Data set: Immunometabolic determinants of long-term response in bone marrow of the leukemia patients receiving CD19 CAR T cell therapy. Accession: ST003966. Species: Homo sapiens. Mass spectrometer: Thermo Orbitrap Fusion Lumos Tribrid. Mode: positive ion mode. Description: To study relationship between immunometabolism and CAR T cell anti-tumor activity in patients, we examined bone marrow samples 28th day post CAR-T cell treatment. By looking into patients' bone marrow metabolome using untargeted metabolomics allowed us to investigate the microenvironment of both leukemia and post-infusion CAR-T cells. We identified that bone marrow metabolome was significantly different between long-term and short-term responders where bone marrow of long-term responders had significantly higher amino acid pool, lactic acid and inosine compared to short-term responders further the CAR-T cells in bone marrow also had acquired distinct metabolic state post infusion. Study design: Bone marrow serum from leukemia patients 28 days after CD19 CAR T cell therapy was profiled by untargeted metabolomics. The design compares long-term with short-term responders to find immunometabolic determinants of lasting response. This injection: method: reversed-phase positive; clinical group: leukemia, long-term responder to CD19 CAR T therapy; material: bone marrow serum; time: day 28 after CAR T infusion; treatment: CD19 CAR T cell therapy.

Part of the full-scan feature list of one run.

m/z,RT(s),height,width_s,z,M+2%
793.8473,57,2.4e6,4,-,-
1065.7968,57,2.2e6,6,1,-
1133.7840,57,1.4e6,5,-,-
1005.7963,57,1.3e6,3,-,-
711.9121,57,1.1e6,3,-,-
1201.7714,57,1.1e6,4,-,-
677.9179,57,1.0e6,4,-,-
828.3423,57,9.9e5,4,2,-
856.9349,57,8.6e5,3,-,-
802.3365,57,7.9e5,3,-,-
964.3162,57,7.5e5,4,-,-
655.8703,57,7.1e5,6,-,-
938.3106,57,6.8e5,3,-,-
393.0835,57,3.0e6,8,-,-
531.0139,57,2.8e6,6,-,-
1043.1348,57,1.4e6,4,-,-
584.9857,57,1.4e6,6,-,-
854.8938,57,1.2e6,6,-,-
788.9476,57,1.2e6,6,-,-
813.8934,57,8.8e5,4,-,-
609.9310,57,8.3e5,5,-,-
643.9247,57,8.2e5,5,-,-
813.8322,58,2.7e6,5,-,-
599.0015,58,2.1e6,6,-,-
1288.7420,58,1.7e6,4,-,-
1144.0992,58,1.5e6,3,-,-
820.9010,58,1.4e6,4,-,-
786.9075,58,1.4e6,5,-,-
516.9982,58,1.4e6,6,-,-
720.9602,58,1.4e6,5,-,-
922.8823,58,1.3e6,6,-,-
449.0111,58,9.2e5,6,-,-
195.0992,58,8.5e5,8,-,-
621.8764,58,7.9e5,4,-,-
1314.7485,59,3.4e6,4,-,-
217.1048,59,3.0e6,10,-,-
178.2904,59,3.0e6,6,-,-
1002.7991,59,2.6e6,3,-,-
997.4755,59,2.5e6,4,3,-
980.1367,59,2.0e6,4,-,-
952.1499,59,1.8e6,4,-,-
734.9761,59,1.7e6,6,-,-
990.8687,59,1.6e6,3,-,-
1076.1118,59,1.6e6,3,-,-
1116.7790,59,1.3e6,3,-,-
1008.1234,59,1.3e6,4,-,-
1111.1208,59,1.2e6,3,-,-
1156.4467,59,1.2e6,3,-,-
1161.7644,59,1.2e6,4,-,-
582.9452,59,1.2e6,5,-,-
1221.2574,59,1.1e6,3,2,-
1315.2501,59,1.1e6,4,-,-
395.0393,59,1.0e6,6,-,-
847.8864,59,9.8e5,4,-,-
129.0522,59,8.8e5,9,-,-
941.3206,59,6.3e6,4,1,-
975.3144,59,6.2e6,4,2,-
635.3780,59,5.8e6,5,-,-
745.3460,59,4.8e6,4,2,-
1009.3081,59,4.7e6,4,1,-
1043.3012,59,4.6e6,4,2,-
779.3395,59,4.5e6,4,2,-
1280.7538,59,4.4e6,3,-,-
574.8756,59,4.2e6,5,-,-
155.0791,59,4.2e6,5,-,-
601.3844,59,4.0e6,5,2,-
881.3203,59,3.8e6,4,2,-
847.3265,59,3.8e6,4,2,-
949.3077,59,3.6e6,4,2,-
177.0611,59,3.2e6,7,-,-
888.8059,59,3.1e6,4,-,-
1070.7873,59,2.9e6,3,-,-
1093.4493,59,2.9e6,3,-,-
116.0706,59,2.7e6,9,-,-
1145.2818,59,2.7e6,4,-,-
1065.4626,59,2.6e6,3,-,-
1116.1118,59,2.4e6,3,-,-
1179.2759,59,2.3e6,4,2,-
1020.1374,59,2.2e6,3,-,-
1085.2829,59,2.2e6,4,-,-
1348.7409,59,2.1e6,4,-,-
802.9633,59,2.1e6,6,-,-
1092.7675,59,2.1e6,2,1,-
133.0971,59,2.1e6,8,-,-
567.3905,59,2.0e6,5,-,-
313.0361,59,1.9e6,6,-,-
1213.2691,59,1.9e6,4,-,-
1322.7344,59,1.9e6,3,-,-
1194.7471,59,1.9e6,3,-,-
684.9264,59,1.8e6,4,-,-
957.4758,59,1.8e6,3,-,-
616.9387,59,1.7e6,5,-,-
1003.1350,59,1.6e6,3,3,-
1048.4589,59,1.6e6,4,-,-
888.8874,59,1.6e6,4,-,-
1206.7612,59,1.5e6,3,-,-
1071.1217,59,1.5e6,3,-,-
870.9499,59,1.5e6,5,-,-
652.9733,59,1.4e6,6,-,-
1234.7498,59,1.4e6,2,-,-
